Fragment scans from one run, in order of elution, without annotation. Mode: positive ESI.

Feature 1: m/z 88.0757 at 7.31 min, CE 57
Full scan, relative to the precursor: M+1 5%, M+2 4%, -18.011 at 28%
70.0652 30
88.0758 100

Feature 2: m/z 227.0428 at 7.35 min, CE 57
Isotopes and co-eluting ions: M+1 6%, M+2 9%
74.8826 69
82.0474 82
227.0459 100

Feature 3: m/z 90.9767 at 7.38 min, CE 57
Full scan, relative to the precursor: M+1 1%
55.0118 100
65.0391 95
65.1964 91

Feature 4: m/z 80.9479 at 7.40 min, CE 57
66.1940 12
80.9479 100

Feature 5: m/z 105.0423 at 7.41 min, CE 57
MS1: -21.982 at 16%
57.3101 100

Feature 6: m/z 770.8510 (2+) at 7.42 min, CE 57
158.9642 100
226.9515 87
294.9385 9
362.9263 82
430.9137 93
498.9025 15
566.8843 7
634.8748 4

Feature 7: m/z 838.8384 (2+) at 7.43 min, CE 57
158.9641 57
226.9515 54
294.9387 6
362.9262 46
430.9136 100
498.9012 33
566.8879 21
634.8763 8
702.8603 5
770.8511 5

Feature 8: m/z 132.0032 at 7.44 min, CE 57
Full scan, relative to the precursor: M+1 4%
56.3221 28
57.1755 30
68.9861 30
69.4979 31
78.9611 28
86.0964 100

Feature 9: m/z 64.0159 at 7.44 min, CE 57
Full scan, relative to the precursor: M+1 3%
58.5471 100

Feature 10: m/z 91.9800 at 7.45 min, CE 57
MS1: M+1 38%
53.4061 76
82.7941 80
83.9744 100
84.8192 83

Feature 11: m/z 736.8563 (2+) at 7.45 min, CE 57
158.9642 59
226.9514 100
362.9263 32
430.9136 38
498.9002 18
566.8870 20
634.8744 12
702.8669 12
770.8490 7

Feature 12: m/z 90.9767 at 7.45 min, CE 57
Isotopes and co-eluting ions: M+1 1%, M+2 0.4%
54.3906 84
56.2318 100
61.4860 98
62.2315 86
71.0458 88
86.6406 89

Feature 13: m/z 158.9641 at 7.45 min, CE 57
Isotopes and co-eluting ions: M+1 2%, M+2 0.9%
90.9767 100

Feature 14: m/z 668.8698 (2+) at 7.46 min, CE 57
158.9641 82
226.9515 100
294.9387 6
362.9264 31
430.9143 43
498.9026 15
566.8916 14
634.8743 9

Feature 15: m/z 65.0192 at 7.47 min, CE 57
55.3651 96
63.2340 100

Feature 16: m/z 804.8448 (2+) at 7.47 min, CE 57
158.9641 55
226.9516 100
362.9258 21
430.9136 33
498.9016 13
566.8904 16
634.8751 15
702.8657 16
770.8502 12
838.8305 6

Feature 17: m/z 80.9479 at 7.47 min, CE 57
67.9482 9
75.9424 10
80.9479 100

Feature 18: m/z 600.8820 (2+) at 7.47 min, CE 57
90.9768 100
158.9640 66
224.1958 11
226.9509 99
294.9408 15
362.9242 31
415.2649 12
430.9150 50
484.0998 11
498.8988 16
764.4993 11
772.2362 10

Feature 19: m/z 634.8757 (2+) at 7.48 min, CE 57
90.9767 87
158.9641 41
226.9514 100
294.9391 11
362.9262 54
430.9134 24

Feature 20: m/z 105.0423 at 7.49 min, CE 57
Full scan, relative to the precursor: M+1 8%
53.4959 88
63.4923 80
102.5468 100

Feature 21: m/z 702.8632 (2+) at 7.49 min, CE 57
158.9641 100
226.9514 97
294.9391 21
362.9261 100
430.9136 73
498.9013 9

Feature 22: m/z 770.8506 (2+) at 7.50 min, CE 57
158.9641 94
226.9514 97
294.9391 11
362.9262 87
430.9136 100
498.9012 19
566.8887 10
634.8746 4
702.8670 5

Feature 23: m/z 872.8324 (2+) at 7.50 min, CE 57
158.9642 59
226.9256 4
226.9515 100
362.9260 19
430.9143 23
498.9014 10
566.8898 13
634.8775 11
702.8627 19
770.8506 15
838.8372 9
906.8208 8

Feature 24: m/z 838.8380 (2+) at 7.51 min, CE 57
158.9640 74
226.9514 63
294.9390 5
362.9261 41
430.9135 100
498.9012 28
566.8882 19
634.8747 7
702.8623 6
770.8474 4

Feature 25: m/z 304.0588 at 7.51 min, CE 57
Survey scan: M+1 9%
83.9864 4
90.9767 100
236.0710 6
258.0543 5

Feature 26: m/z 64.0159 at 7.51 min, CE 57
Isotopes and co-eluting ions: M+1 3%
54.6018 100
54.6795 100

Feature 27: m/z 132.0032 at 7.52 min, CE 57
86.0968 100
86.7775 49
91.9401 51
120.6764 54

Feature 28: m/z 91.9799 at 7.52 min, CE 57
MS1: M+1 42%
53.2751 99
88.8630 100

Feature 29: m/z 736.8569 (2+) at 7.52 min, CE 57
158.9641 64
226.9513 100
294.9389 8
362.9258 34
430.9138 47
498.9004 18
566.8896 20
634.8801 15
702.8622 12
770.8465 6

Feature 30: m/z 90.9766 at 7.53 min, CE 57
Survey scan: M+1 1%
50.6649 100
53.4274 95
71.9783 83

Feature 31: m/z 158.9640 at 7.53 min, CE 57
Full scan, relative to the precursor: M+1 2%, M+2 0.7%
90.9767 100

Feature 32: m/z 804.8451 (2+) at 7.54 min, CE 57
158.9642 60
226.9514 100
294.9387 5
362.9256 22
430.9134 33
498.9012 13
566.8887 18
634.8754 14
702.8624 17
770.8499 11
838.8367 6

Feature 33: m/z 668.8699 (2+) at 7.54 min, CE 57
158.9641 60
226.9514 100
294.9392 6
362.9253 31
430.9132 42
498.9005 10
566.8862 17
634.8698 6
702.8649 5

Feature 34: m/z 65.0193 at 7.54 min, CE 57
56.6062 100

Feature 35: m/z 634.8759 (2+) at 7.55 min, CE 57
90.9767 74
158.9641 38
226.9514 100
294.9388 11
362.9262 54
430.9135 23

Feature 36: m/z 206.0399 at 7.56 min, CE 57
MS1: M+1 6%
62.9817 2
174.0137 10
188.0293 3
206.0399 100

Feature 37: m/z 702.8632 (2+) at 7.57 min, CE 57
158.9640 74
226.9514 90
294.9388 21
362.9260 100
430.9135 78
498.9016 8

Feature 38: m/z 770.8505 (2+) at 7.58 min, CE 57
158.9641 77
226.9514 88
294.9385 9
362.9260 93
430.9135 100
498.9018 22
566.8890 11
634.8765 5
702.8672 5

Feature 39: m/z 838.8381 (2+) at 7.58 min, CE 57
158.9640 49
226.9513 51
294.9388 5
362.9258 43
430.9133 100
498.9010 29
566.8880 21
634.8754 7
702.8641 6
770.8452 4

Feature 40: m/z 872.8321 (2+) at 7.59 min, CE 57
158.9642 53
226.9514 100
362.9263 19
430.9145 23
498.9014 12
566.8869 15
634.8737 15
702.8672 16
770.8444 17
838.8289 10
906.8177 5

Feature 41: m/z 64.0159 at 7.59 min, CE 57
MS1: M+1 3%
60.9007 100

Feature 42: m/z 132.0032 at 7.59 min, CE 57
51.6134 57
86.0968 100
89.5844 51

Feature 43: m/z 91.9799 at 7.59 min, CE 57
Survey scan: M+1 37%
64.8008 82
67.5443 82
68.7487 100
69.3822 82
72.4493 78
77.4772 95

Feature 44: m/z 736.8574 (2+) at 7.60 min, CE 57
158.9643 65
226.9515 100
294.9385 6
362.9269 27
430.9141 44
498.9031 21
566.8892 22
634.8771 15
702.8678 14

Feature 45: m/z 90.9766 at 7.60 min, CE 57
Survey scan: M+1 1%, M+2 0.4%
54.9741 100
67.0151 79

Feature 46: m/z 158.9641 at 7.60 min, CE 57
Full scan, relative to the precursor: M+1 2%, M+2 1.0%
90.9767 100

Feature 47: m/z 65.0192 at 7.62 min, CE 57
50.1752 100
53.9006 90

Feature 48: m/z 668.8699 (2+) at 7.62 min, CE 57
93.5703 5
158.9641 86
162.2806 5
172.0838 5
226.9513 100
282.1638 6
362.9247 30
430.9122 45
441.3678 5
498.9008 17
566.8821 11
634.8726 7
636.0011 6
702.8570 7

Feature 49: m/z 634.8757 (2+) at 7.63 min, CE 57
90.9767 86
158.9641 43
226.9514 100
294.9388 11
362.9262 53
430.9138 23

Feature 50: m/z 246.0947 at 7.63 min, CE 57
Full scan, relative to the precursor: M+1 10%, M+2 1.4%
228.0845 3
246.0946 100

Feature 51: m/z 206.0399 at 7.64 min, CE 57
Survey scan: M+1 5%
62.9818 2
174.0139 9
188.0291 3
206.0400 100

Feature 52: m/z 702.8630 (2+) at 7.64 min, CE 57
158.9641 90
226.9515 93
294.9385 22
362.9261 100
430.9135 69
498.9004 9
566.8890 5

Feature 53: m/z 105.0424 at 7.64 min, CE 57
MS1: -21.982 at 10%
80.5354 90
85.3427 100

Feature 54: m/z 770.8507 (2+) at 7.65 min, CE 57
158.9640 68
226.9513 90
294.9391 9
362.9259 92
430.9134 100
498.9007 21
566.8900 9
634.8780 5
702.8647 4

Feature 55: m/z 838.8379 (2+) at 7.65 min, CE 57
158.9640 74
226.9513 63
294.9385 6
362.9260 45
430.9135 100
498.9014 31
566.8887 23
634.8766 8
702.8635 8

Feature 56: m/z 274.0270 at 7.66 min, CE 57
50.6191 4
60.7245 5
62.6836 5
70.3271 4
79.6831 4
115.6763 5
135.9274 5
137.3666 4
206.0401 100
222.1411 5

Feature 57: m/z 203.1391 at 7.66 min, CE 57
176.2873 100

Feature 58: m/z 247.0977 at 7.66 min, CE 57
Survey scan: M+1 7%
52.5779 2
61.4524 2
76.6514 1
81.5302 2
89.6530 2
104.9095 2
126.9642 2
164.5823 2
186.3006 2
199.3467 2
247.0984 100

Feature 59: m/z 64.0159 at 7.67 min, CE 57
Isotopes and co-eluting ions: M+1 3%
52.3917 100
52.6991 98
57.3642 93

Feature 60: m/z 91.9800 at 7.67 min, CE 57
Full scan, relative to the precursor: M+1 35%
76.2931 100
78.3916 91
85.2246 93

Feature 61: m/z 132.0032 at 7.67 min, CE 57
52.1419 20
68.1285 20
86.0968 100

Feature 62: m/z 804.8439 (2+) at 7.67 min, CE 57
158.9640 63
226.9513 100
362.9258 25
430.9133 32
498.9027 15
566.8871 15
634.8747 16
702.8651 15
770.8478 10
838.8331 7

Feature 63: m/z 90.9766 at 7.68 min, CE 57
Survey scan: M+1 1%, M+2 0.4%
66.3139 85
67.0355 73
75.7924 100
83.1449 80

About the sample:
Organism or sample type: Homo sapiens
MS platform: Thermo Q Exactive HF hybrid Orbitrap
Study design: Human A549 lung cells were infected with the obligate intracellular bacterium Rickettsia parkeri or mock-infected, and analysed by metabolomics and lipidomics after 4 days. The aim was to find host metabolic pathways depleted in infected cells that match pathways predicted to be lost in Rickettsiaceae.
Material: A549 cells
Treatment: mock infection (DMEM only)
Strain: A549
Time: 4 days
Run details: genotype: Human
Title: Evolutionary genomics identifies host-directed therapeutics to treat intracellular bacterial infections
